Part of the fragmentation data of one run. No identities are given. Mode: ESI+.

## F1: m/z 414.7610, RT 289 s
80.0552|0.30
89.0611|1.00
111.0753|0.15
115.9599|0.11
124.0799|0.18
131.0562|0.11
131.9963|0.11
133.0864|0.71
144.0798|0.29
146.0935|0.12
151.8839|0.11
164.9877|0.22
166.0902|0.27
177.1116|0.81
187.0209|0.12
187.0979|0.16
188.1013|0.14
193.1915|0.13
199.1258|0.32
221.1366|0.29
226.1814|0.12
240.1508|0.11
243.1538|0.21
254.1458|0.26
266.1671|0.12
277.0797|0.11
304.1128|0.15
308.8053|0.12
322.9384|0.20
330.8870|0.19
336.8925|0.11
350.1834|0.16
354.3473|0.17
371.6893|0.14
391.2038|0.14
404.7307|0.15

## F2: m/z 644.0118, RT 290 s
136.1233|0.12
147.0651|0.14
173.1344|0.14
216.0019|0.14
221.0050|0.17
240.8987|0.12
254.8406|0.14
272.9323|0.14
292.9901|0.12
304.8442|0.12
331.8206|0.16
334.9557|0.13
341.9559|0.21
375.0801|0.17
409.0376|0.12
428.0921|0.15
440.8387|0.20
447.7877|0.12
450.5489|0.15
466.0688|0.13
482.5496|0.15
501.6010|0.19
503.4593|0.22
529.1754|0.13
532.2136|0.21
533.4897|0.16
547.0203|0.16
550.2148|0.14
570.2454|0.16
573.7742|0.16
589.0410|0.15
592.1532|0.17
598.0406|0.13
639.6763|0.13
641.3107|0.14
644.0067|1.00

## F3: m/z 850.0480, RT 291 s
183.9580|0.05
205.0997|0.06
227.9218|0.08
228.9132|0.09
233.9104|0.05
240.9722|0.05
243.9552|0.06
245.9394|0.12
247.9378|0.08
262.8376|0.05
277.9240|0.05
319.9350|0.05
332.9008|0.06
338.9406|0.05
346.9766|0.05
378.7096|0.05
379.0484|0.05
411.8663|0.06
431.9391|0.05
484.3482|0.05
487.6619|0.07
492.4666|0.05
522.8264|0.06
534.6011|0.07
548.1655|0.05
609.4871|0.05
615.7558|0.08
623.9613|0.08
636.9670|0.06
643.4646|0.05
646.8084|0.05
757.5765|0.06
792.1401|0.05
808.0032|1.00
808.9970|0.19
846.4699|0.05

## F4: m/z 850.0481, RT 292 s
142.0519|0.06
147.0671|0.07
165.9524|0.06
228.9088|0.06
243.9376|0.07
267.7807|0.05
323.3152|0.05
352.9701|0.05
361.1440|0.06
371.7445|0.05
390.9360|0.05
411.9432|0.09
436.7764|0.05
440.1682|0.05
516.2249|0.06
517.0063|0.07
543.9694|0.05
570.2482|0.06
576.9012|0.05
598.8510|0.06
615.1530|0.07
619.3147|0.07
628.2206|0.06
675.9578|0.09
685.2458|0.06
695.3948|0.06
702.2142|0.05
715.6647|0.07
739.0723|0.08
788.5499|0.06
807.9330|0.10
807.9990|1.00
809.0065|0.35
810.0128|0.07
811.0148|0.06
850.0532|0.28

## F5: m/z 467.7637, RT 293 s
89.0602|0.87
111.0512|0.45
131.0005|1.00
133.0882|0.58
165.1060|0.42
177.1160|0.78
216.8876|0.45
221.1362|0.43
231.0556|0.49
236.0103|0.49
251.8281|0.51
258.9740|0.54
261.1257|0.55
275.9139|0.47
283.1563|0.47
286.8888|0.61
288.1205|0.51
296.1462|0.42
326.1502|0.66
350.8871|0.59
357.0406|0.47
358.8541|0.50
361.1246|0.49
375.0855|0.55
378.0209|0.43
395.6552|0.67
396.9470|0.45
402.7749|0.58
408.1567|0.49
413.9794|0.50
417.2338|0.61
423.0891|0.50
425.9919|0.74
434.0585|0.57
448.7471|0.49
459.7573|0.59

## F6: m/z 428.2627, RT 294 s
80.0561|0.29
89.0606|1.00
95.0479|0.12
102.0698|0.22
111.0743|0.11
124.0826|0.42
133.0864|0.85
134.0894|0.35
146.9388|0.14
155.1006|0.53
159.1006|0.11
161.0098|0.15
168.1092|0.16
177.1125|0.97
186.8886|0.12
192.0656|0.15
199.1241|0.24
206.9669|0.14
208.1278|0.11
221.1386|0.24
224.0225|0.11
228.2726|0.11
239.0184|0.11
240.1428|0.12
266.1729|0.13
280.9106|0.11
309.9679|0.11
316.9378|0.14
353.2297|0.18
355.0216|0.12
358.9507|0.19
366.8594|0.13
366.9102|0.11
377.0472|0.13
424.9895|0.14
426.2073|0.11

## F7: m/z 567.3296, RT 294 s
81.0324|0.16
89.0618|1.00
100.0556|0.14
105.0385|0.15
113.0596|0.15
133.0853|0.36
155.0695|0.17
156.0762|0.10
174.0856|0.10
174.9863|0.12
177.1112|0.22
195.1246|0.33
219.1221|0.14
238.9649|0.11
239.9900|0.16
243.1241|0.15
282.1603|0.15
291.1775|0.11
315.0659|0.12
327.1728|0.13
327.2029|0.19
329.1824|0.10
331.1891|0.10
371.2069|0.11
371.2464|0.10
390.0529|0.11
445.7946|0.10
463.2515|0.14
488.4977|0.11
526.5021|0.15
533.6711|0.12
534.1891|0.20
539.9501|0.11
550.2247|0.11
564.7989|0.11
567.3372|0.37

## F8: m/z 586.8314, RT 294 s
87.0466|0.28
89.0611|0.66
123.9559|0.17
133.0886|1.00
149.0144|0.24
177.1132|0.45
178.1182|0.17
187.9789|0.18
189.0462|0.42
196.1336|0.24
199.0948|0.29
217.0954|0.30
221.1336|0.17
233.0666|0.23
239.1512|0.41
261.1305|0.25
287.1400|0.31
321.9318|0.18
331.1736|0.21
349.1852|0.25
388.6790|0.19
393.2083|0.32
396.9269|0.17
433.2443|0.20
437.2417|0.17
481.2661|0.17
519.5192|0.16
525.2839|0.25
526.3452|0.19
545.3353|0.17
549.2796|0.17
556.2832|0.16
577.3631|0.20
578.3146|0.47
578.8247|0.48
584.2046|0.30

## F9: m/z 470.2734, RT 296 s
83.0519|0.22
87.0433|0.14
89.0612|1.00
111.0447|0.21
128.1078|0.12
133.0861|0.79
135.0961|0.14
145.0227|0.12
155.0701|0.19
158.9444|0.15
163.0990|0.17
166.0914|0.26
179.0026|0.33
186.9387|0.22
188.0999|0.14
191.0918|0.16
195.0190|0.17
196.9893|0.14
210.1205|0.12
221.9161|0.16
226.9270|0.12
239.9843|0.13
253.9412|0.13
263.1511|0.15
289.9454|0.12
307.6741|0.16
313.1023|0.15
331.9487|0.15
341.1814|0.12
351.7114|0.17
360.1512|0.14
381.0365|0.13
440.8795|0.16
441.1553|0.13
459.2408|0.13
461.8939|0.12

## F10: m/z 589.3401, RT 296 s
87.0463|0.22
89.0619|0.86
90.0645|0.18
91.0643|0.08
111.0408|0.08
120.0496|0.08
133.0890|1.00
151.0081|0.08
170.0868|0.09
175.0972|0.26
177.1155|0.38
195.1237|0.08
203.9540|0.08
239.1494|0.08
243.1243|0.22
250.1462|0.08
284.1188|0.09
307.1745|0.10
316.1795|0.14
327.2098|0.08
328.9263|0.10
331.1868|0.09
372.2190|0.10
382.9369|0.10
388.3952|0.08
433.4352|0.09
437.2333|0.18
501.2709|0.08
528.2031|0.08
532.1818|0.10
571.2496|0.09
578.3223|0.13
586.2163|0.16
586.3014|0.22
586.8073|0.24
587.2191|0.11

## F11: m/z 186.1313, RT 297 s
79.0228|0.07
84.9605|0.06
89.0446|0.05
96.0070|0.05
111.0809|0.07
112.9900|0.04
114.9610|0.04
119.0048|0.04
124.9084|0.03
127.0951|0.14
128.9508|0.05
134.0567|0.04
135.0900|0.04
140.9999|0.05
143.9179|0.06
143.9620|0.06
143.9933|0.04
145.1039|0.20
145.9272|0.07
146.9606|0.04
147.0850|0.05
159.9687|0.05
162.0132|0.05
163.1156|1.00
163.9443|0.04
164.0578|0.04
164.9859|0.09
166.1216|0.04
168.9834|0.04
172.9686|0.04
173.0133|0.05
177.9773|0.04
181.1279|0.28
181.9562|0.08
183.0502|0.04
186.1294|0.15

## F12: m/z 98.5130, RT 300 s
78.0002|0.33
82.9967|0.14
86.0061|0.09
87.0060|1.00
93.0372|0.07
96.0091|0.28

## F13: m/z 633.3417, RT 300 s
89.0617|0.18
109.0647|0.03
111.0441|0.03
133.0874|0.23
177.1197|0.05
217.1050|0.05
217.9342|0.04
221.1506|0.04
233.0684|0.08
261.1317|0.10
262.1332|0.04
305.1587|0.07
349.1832|0.11
350.1822|0.04
385.1881|0.03
393.2141|0.12
428.8967|0.03
437.2403|0.07
438.2399|0.04
482.5803|0.03
504.2517|0.04
522.1740|0.04
525.2856|0.09
536.5577|0.04
549.2849|0.03
552.0775|0.03
562.4095|0.03
569.3118|0.08
570.2216|0.03
622.3486|0.27
622.8450|0.23
623.3564|0.06
630.3315|0.54
630.8287|0.63
631.3234|0.05
633.3414|1.00

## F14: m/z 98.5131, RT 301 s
87.0047|1.00
90.9490|0.06
96.0117|0.81
97.0097|0.12

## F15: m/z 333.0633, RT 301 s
98.9905|0.07
115.0779|0.06
123.0422|0.07
124.9881|0.07
144.9817|0.06
149.0152|0.12
149.0619|0.29
150.9111|0.06
160.0487|0.07
160.9553|0.09
161.9593|0.07
163.0864|0.05
164.0538|0.05
189.0413|0.07
193.9491|0.07
197.1086|0.06
205.0894|0.05
208.8437|0.05
219.1405|0.08
226.0782|0.11
229.0749|0.06
231.0093|0.07
233.0711|0.07
238.9646|0.07
251.1756|0.07
258.8717|0.05
275.0580|0.09
291.0174|0.06
291.1699|0.07
293.1324|0.07
299.0120|0.07
302.1362|0.08
309.2041|0.08
310.1134|0.06
314.7711|0.08
333.0609|1.00

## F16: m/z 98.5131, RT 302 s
87.0065|1.00
90.9475|0.13
95.9316|0.10
96.0092|0.51

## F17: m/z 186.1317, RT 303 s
83.9286|0.09
89.0506|0.06
92.9017|0.06
93.0385|0.11
97.0652|0.06
97.9701|0.07
98.9862|0.07
99.0619|0.07
102.9717|0.09
105.9338|0.07
107.0512|0.07
114.9709|0.06
121.9602|0.06
122.9009|0.12
125.9662|0.06
127.0977|0.10
128.9524|0.10
129.0641|0.06
132.9711|0.06
143.8977|0.06
143.9536|0.07
145.1062|0.57
145.9369|0.07
146.9661|0.06
154.9969|0.06
162.0074|0.07
163.1164|1.00
163.9367|0.09
164.9872|0.10
165.0770|0.06
168.9622|0.06
171.1041|0.06
181.1262|0.48
181.9559|0.28
183.8555|0.07
186.1314|0.34

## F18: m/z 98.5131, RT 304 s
77.9989|0.10
80.9491|0.09
82.9961|0.13
87.0042|0.85
90.9502|0.06
95.0135|0.09
96.0106|1.00

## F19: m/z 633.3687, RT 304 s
87.0460|0.20
88.0453|0.09
89.0595|0.52
111.0482|0.10
113.0616|0.18
129.0538|0.09
133.0879|1.00
134.0889|0.14
177.1130|0.58
195.1327|0.09
221.1416|0.10
233.0680|0.09
239.1477|0.25
283.1757|0.33
287.1584|0.11
289.1523|0.09
294.1658|0.10
310.1664|0.09
311.0939|0.10
349.1747|0.10
372.7110|0.11
377.9355|0.10
411.2236|0.11
456.7758|0.11
459.2805|0.18
459.7497|0.09
463.2533|0.10
467.0406|0.11
476.0776|0.10
499.1676|0.09
503.2956|0.11
532.3250|0.09
536.2372|0.12
593.2051|0.09
628.6179|0.12
630.3293|0.22

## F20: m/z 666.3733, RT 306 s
87.0473|0.28
89.0607|0.59
90.0642|0.11
111.0460|0.10
111.0716|0.09
133.0867|1.00
159.0528|0.09
177.1109|0.31
179.0566|0.08
195.1280|0.11
199.0970|0.11
218.1067|0.08
221.1333|0.09
230.1150|0.08
242.9833|0.09
243.1257|0.13
287.1526|0.15
309.2095|0.10
327.1694|0.14
331.1811|0.18
349.1855|0.15
371.0613|0.08
375.2018|0.10
424.7490|0.09
437.2348|0.28
468.6621|0.10
493.1723|0.09
535.2051|0.09
568.2540|0.08
570.2457|0.09
571.2434|0.16
576.1867|0.08
632.2445|0.08
649.3417|0.11
655.8862|0.18
666.3694|0.16

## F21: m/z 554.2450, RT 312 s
126.0223|0.07
135.1194|0.02
185.1320|0.02
191.1441|0.01
204.9745|0.01
227.9979|0.01
246.0115|0.01
274.0416|0.02
292.0542|0.01
337.1855|0.02
337.2571|0.03
338.2603|0.02
355.2649|0.01
374.2114|0.01
406.1407|0.01
424.1487|0.01
446.1777|0.02
450.2642|0.01
462.1877|0.01
462.2622|0.05
480.2805|0.06
482.2779|0.02
498.2834|0.03
499.2525|0.02
499.7518|0.03
500.2123|0.13
501.2209|0.04
506.2209|0.01
518.2247|0.26
519.2289|0.09
520.2285|0.02
536.2339|0.38
536.7413|0.02
537.2382|0.15
538.2390|0.03
554.2450|1.00

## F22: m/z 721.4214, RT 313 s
87.0455|0.15
89.0606|0.99
90.0644|0.06
91.0518|0.05
95.0490|0.05
99.0471|0.08
111.0437|0.04
113.0617|0.10
133.0863|1.00
137.0606|0.06
155.0707|0.05
175.0984|0.07
177.1141|0.46
199.0971|0.06
201.1157|0.04
221.1411|0.23
239.1490|0.07
240.1465|0.04
265.1606|0.05
283.1774|0.14
287.1451|0.07
294.1653|0.05
309.1868|0.04
327.2027|0.11
331.1862|0.10
360.7259|0.04
381.7145|0.06
415.2469|0.08
419.2170|0.07
448.7694|0.05
459.2739|0.06
463.2453|0.05
480.2826|0.09
503.3145|0.05
518.2195|0.04
595.3299|0.06

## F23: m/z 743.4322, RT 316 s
87.0456|0.06
89.0609|0.85
107.0691|0.07
113.0593|0.18
133.0865|1.00
134.0917|0.14
155.0768|0.08
177.1119|0.34
184.1078|0.07
195.1223|0.08
219.1229|0.08
221.1398|0.11
228.1225|0.09
239.1516|0.07
243.1243|0.10
250.1424|0.08
254.1530|0.06
265.1730|0.06
283.1838|0.10
309.1833|0.08
316.1770|0.12
316.6738|0.09
327.1996|0.19
331.1787|0.06
375.2028|0.12
393.2166|0.08
401.2201|0.06
415.2511|0.06
463.2423|0.08
481.2763|0.08
507.2854|0.10
518.2276|0.06
564.7065|0.06
732.4111|0.12
740.8993|0.08
741.4182|0.15

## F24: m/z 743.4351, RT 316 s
89.0608|1.00
131.8997|0.08
133.0868|0.83
134.0867|0.14
137.0651|0.12
155.1059|0.09
177.1135|0.83
201.1129|0.10
307.1900|0.11
309.1908|0.11
327.2044|0.13
372.2311|0.11
410.8120|0.09
419.2304|0.15
481.2565|0.11
502.1716|0.08
503.3132|0.10
507.2678|0.13
518.2205|0.15
536.2274|0.09
552.2019|0.12
554.2463|0.21
555.2565|0.15
573.2585|0.13
574.2493|0.12
577.2113|0.10
580.2042|0.09
646.3104|0.08
646.8799|0.11
648.3053|0.13
732.4223|0.10
732.9103|0.15
740.3690|0.11
740.8976|0.10
741.4209|0.18
741.9321|0.09

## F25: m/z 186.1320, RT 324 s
75.0279|0.11
79.0211|0.08
79.0569|0.06
84.9609|0.05
93.0381|0.06
97.1010|0.05
98.9866|0.04
99.0616|0.05
109.0641|0.05
115.0906|0.05
118.9435|0.05
123.9474|0.05
125.0738|0.04
125.0965|0.04
127.0948|0.23
132.9685|0.05
135.0833|0.05
143.9556|0.04
145.1056|0.14
145.9172|0.07
146.9699|0.04
161.9269|0.04
161.9593|0.04
163.1163|1.00
164.1204|0.16
164.9443|0.05
165.1158|0.04
166.0551|0.05
167.1059|0.08
167.1408|0.04
169.0874|0.06
181.1289|0.20
181.9487|0.11
182.1276|0.11
183.1203|0.07
186.1300|0.30

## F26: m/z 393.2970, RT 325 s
93.0699|0.62
135.0794|0.72
150.8683|0.30
157.0675|0.62
161.0975|0.49
165.0892|0.74
173.0819|0.72
191.0200|0.49
195.0345|0.70
200.9982|1.00
206.0866|0.64
207.0318|0.72
222.9767|0.49
232.9951|0.74
238.9043|0.85
240.9434|0.60
257.0936|0.81
281.1699|0.34
283.1438|0.47
297.8043|0.72
326.9687|0.34
329.9371|0.64
331.1827|0.83
347.1734|0.26
349.0795|0.85
355.0211|0.64
359.8982|0.28
361.6582|0.98
386.1475|0.64
391.2128|0.49
391.7424|0.68

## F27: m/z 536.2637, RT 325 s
126.0242|0.03
148.0050|0.88
149.0034|0.04
159.1164|0.03
175.1093|0.02
203.9661|0.02
221.1374|0.03
233.0728|0.02
249.0024|0.03
337.2605|0.02
353.2602|0.03
392.2594|0.03
393.2395|0.15
395.2581|0.03
410.2654|0.04
411.2502|0.25
412.2483|0.04
413.2615|0.03
429.2646|0.03
462.2304|0.02
467.1851|0.03
480.2700|0.05
496.0708|0.02
496.2685|0.02
497.2189|0.03
498.2667|0.04
499.2683|0.03
515.7502|0.03
516.2068|0.03
518.2534|1.00
518.6185|0.02
519.2598|0.23
520.2640|0.11
521.2747|0.05
534.2103|0.03
536.2626|0.70

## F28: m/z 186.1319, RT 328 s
75.0276|0.17
79.0217|0.04
85.0291|0.03
89.0427|0.08
93.0364|0.03
99.0462|0.04
99.0640|0.10
107.0558|0.05
114.9590|0.04
115.0578|0.04
116.9656|0.06
121.0719|0.06
127.0961|0.23
128.0956|0.04
131.9767|0.05
134.9603|0.04
135.9478|0.04
136.9506|0.04
139.1090|0.05
143.9198|0.11
144.9899|0.04
145.1064|0.26
147.0524|0.04
150.9774|0.05
163.1159|1.00
163.9400|0.12
164.0602|0.05
164.1176|0.12
165.1179|0.05
166.9934|0.04
167.1434|0.04
180.0276|0.04
181.1268|0.40
181.9482|0.13
182.1264|0.09
186.1332|0.22

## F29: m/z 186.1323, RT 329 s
75.0267|0.12
77.0060|0.05
83.0832|0.02
93.0200|0.03
97.9701|0.02
98.9659|0.04
98.9879|0.02
99.0647|0.12
103.0587|0.05
113.9691|0.07
114.9529|0.02
117.0730|0.03
121.0677|0.06
122.9089|0.02
127.0957|0.17
128.0946|0.03
131.9739|0.02
140.9655|0.02
143.0783|0.04
143.9192|0.06
145.1063|0.23
145.9519|0.02
145.9692|0.03
146.9645|0.04
149.0597|0.02
153.0696|0.03
161.1004|0.03
161.9362|0.04
162.0556|0.03
163.1162|1.00
164.1159|0.12
167.0739|0.03
167.1073|0.02
181.1268|0.31
181.9352|0.03
181.9555|0.03

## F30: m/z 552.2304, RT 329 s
110.0856|0.10
133.9701|0.21
151.9772|0.09
166.0290|0.09
166.9750|0.09
186.1371|0.09
205.0159|0.15
222.1497|0.11
256.0306|0.10
304.1606|0.12
321.9823|0.11
323.2767|0.10
342.0789|0.10
372.1177|0.10
381.9810|0.10
399.1315|0.10
401.3537|0.09
426.2007|0.09
435.0023|0.11
444.0860|0.10
471.3291|0.11
475.0421|0.13
480.2531|0.13
498.0474|0.09
499.1986|0.09
500.2444|0.10
516.2054|0.15
518.2089|0.12
519.2268|0.12
526.9911|0.32
527.4995|0.10
529.9831|0.13
534.2225|0.32
536.2371|0.34
542.2521|0.16
552.2265|1.00

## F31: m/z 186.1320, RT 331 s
75.0256|0.14
90.9509|0.04
92.9042|0.08
103.0569|0.04
113.9641|0.10
117.9338|0.05
122.9113|0.07
127.0936|0.40
128.0890|0.05
131.9723|0.04
136.9299|0.04
138.0232|0.08
143.0556|0.05
143.9232|0.05
144.0008|0.07
145.1032|0.22
145.9293|0.05
146.9755|0.06
149.0114|0.05
151.1179|0.05
158.0399|0.05
158.1406|0.04
159.0115|0.05
160.9344|0.04
161.9702|0.06
163.1158|1.00
163.9364|0.06
164.1170|0.19
165.1177|0.05
167.0380|0.05
174.0282|0.07
179.9821|0.05
181.1259|0.15
181.9500|0.04
182.1307|0.05
186.1329|0.23

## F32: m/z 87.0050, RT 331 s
75.0631|0.87
82.9970|0.70
84.0140|1.00

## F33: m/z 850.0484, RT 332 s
147.9530|0.06
152.9358|0.06
163.0262|0.05
213.1161|0.07
227.0182|0.07
235.8092|0.06
267.0114|0.06
274.1323|0.06
320.9153|0.06
321.9246|0.08
332.1697|0.06
342.1239|0.05
347.9785|0.05
356.0337|0.07
386.9654|0.05
459.0925|0.06
471.9533|0.06
498.1860|0.05
514.0210|0.05
525.5623|0.07
536.2330|0.09
562.8187|0.06
572.5173|0.06
574.1721|0.06
600.1937|0.06
675.9854|0.11
680.6656|0.06
733.5436|0.07
745.5701|0.05
756.2078|0.06
757.6057|0.06
759.2533|0.05
792.1790|0.05
808.0006|1.00
809.0101|0.14
850.0412|0.17

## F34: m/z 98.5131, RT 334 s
78.0010|0.22
78.0432|0.02
82.9993|0.06
86.0053|0.06
87.0045|1.00
88.0062|0.22
95.0141|0.05
96.0098|0.79

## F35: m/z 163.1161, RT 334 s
83.0154|0.25
86.0045|0.64
95.0064|0.35
103.0613|0.35
107.0687|0.23
110.0412|0.25
113.9610|0.16
116.0003|0.27
128.0440|0.33
128.0790|0.30
128.9848|0.18
131.0048|0.31
137.0541|0.23
140.0628|0.21
140.1829|0.25
148.0884|0.29
149.0634|1.00
151.0562|0.23
151.0641|0.31
153.0194|0.10
155.9797|0.13
159.0173|0.16
160.0726|0.38

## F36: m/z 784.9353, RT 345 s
148.0047|0.78
185.1351|0.19
199.1508|0.17
208.0651|0.25
227.1404|0.12
237.1705|0.12
281.1967|0.17
319.2381|0.28
331.1717|0.12
337.2498|0.62
338.2636|0.17
352.1530|0.12
377.2428|0.14
380.1833|0.12
395.2603|0.13
413.2665|0.12
414.2758|0.29
462.2690|0.84
463.2706|0.30
464.2757|0.16
480.2771|0.31
484.2448|0.39
485.2380|0.15
498.2895|0.56
499.2937|0.23
500.2084|0.11
502.2626|0.32
516.2967|0.37
520.2659|0.30
535.1994|0.19
538.2794|1.00
539.2894|0.21
554.2586|0.55
555.2450|0.25
556.2305|0.13
570.1818|0.11

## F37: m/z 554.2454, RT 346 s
204.9716|0.01
222.9874|0.01
246.0116|0.01
248.0280|0.01
284.0515|0.01
392.1218|0.01
406.1322|0.01
413.2664|0.01
444.1477|0.01
446.1687|0.02
462.2656|0.01
482.1898|0.01
484.1854|0.01
484.2457|0.01
498.1983|0.01
499.2021|0.01
500.2136|0.19
501.2164|0.05
502.2116|0.02
516.2007|0.01
518.2227|0.12
519.2251|0.04
520.2233|0.01
521.2736|0.01
531.9878|0.01
536.2343|0.12
537.2427|0.03
538.2438|0.02
538.2861|0.02
539.2910|0.01
540.2186|0.01
554.2460|1.00

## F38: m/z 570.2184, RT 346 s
179.9382|0.03
184.0784|0.02
225.1608|0.03
233.9625|0.03
253.1955|0.07
272.0109|0.03
354.0451|0.03
355.0518|0.04
366.0451|0.02
390.0515|0.03
390.0929|0.03
460.1249|0.05
488.1620|0.02
496.1652|0.07
500.1646|0.07
501.1563|0.03
512.1528|0.04
514.1876|0.09
515.1918|0.04
516.1865|0.82
517.1893|0.24
518.1890|0.07
519.1954|0.03
525.1708|0.03
534.1948|0.30
535.1958|0.09
536.2278|0.04
544.6155|0.03
551.2027|0.03
552.2008|0.13
553.2125|0.07
554.1841|0.04
554.2451|0.05
555.2091|0.03
568.2207|0.14
570.2194|1.00

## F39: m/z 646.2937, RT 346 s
102.0695|0.01
184.0746|0.02
196.0351|0.01
205.9860|0.01
248.0205|0.02
275.1409|0.01
284.0439|0.01
428.1510|0.01
445.1643|0.01
446.1732|0.01
469.5717|0.01
482.2119|0.02
484.2126|0.01
500.2111|0.12
501.2151|0.04
501.7401|0.01
502.2107|0.01
504.7684|0.02
518.2217|0.09
519.2285|0.02
520.2296|0.01
536.2331|0.10
537.2335|0.03
538.2296|0.01
545.2499|0.01
554.2451|1.00
555.2513|0.24
556.2505|0.08
563.2563|0.02
572.2549|0.05
573.2573|0.03
574.2427|0.01
583.6898|0.01
602.2154|0.02
610.2025|0.01
644.0202|0.03

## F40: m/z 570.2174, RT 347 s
133.0858|0.06
135.0721|0.04
160.1236|0.03
163.0299|0.03
171.1156|0.04
221.9486|0.03
225.9424|0.03
237.1618|0.04
238.1338|0.04
256.0471|0.04
265.2049|0.03
308.0260|0.03
332.0132|0.03
354.0470|0.04
355.2556|0.03
363.2683|0.04
376.6504|0.04
432.1277|0.04
493.1561|0.04
494.0061|0.04
500.2068|0.04
514.1721|0.09
515.1891|0.06
516.1823|0.48
517.1861|0.09
518.1899|0.05
526.5100|0.15
534.1936|0.30
535.1889|0.09
535.2275|0.06
536.1903|0.08
552.2179|0.05
554.2634|0.04
567.2082|0.03
568.2221|0.07
570.2169|1.00

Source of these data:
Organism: Mus musculus
Acquired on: maXis 4G
This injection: extract: methanol; material: portal vein blood plasma; dose: 10x dilution; setting: germ-free
Dataset: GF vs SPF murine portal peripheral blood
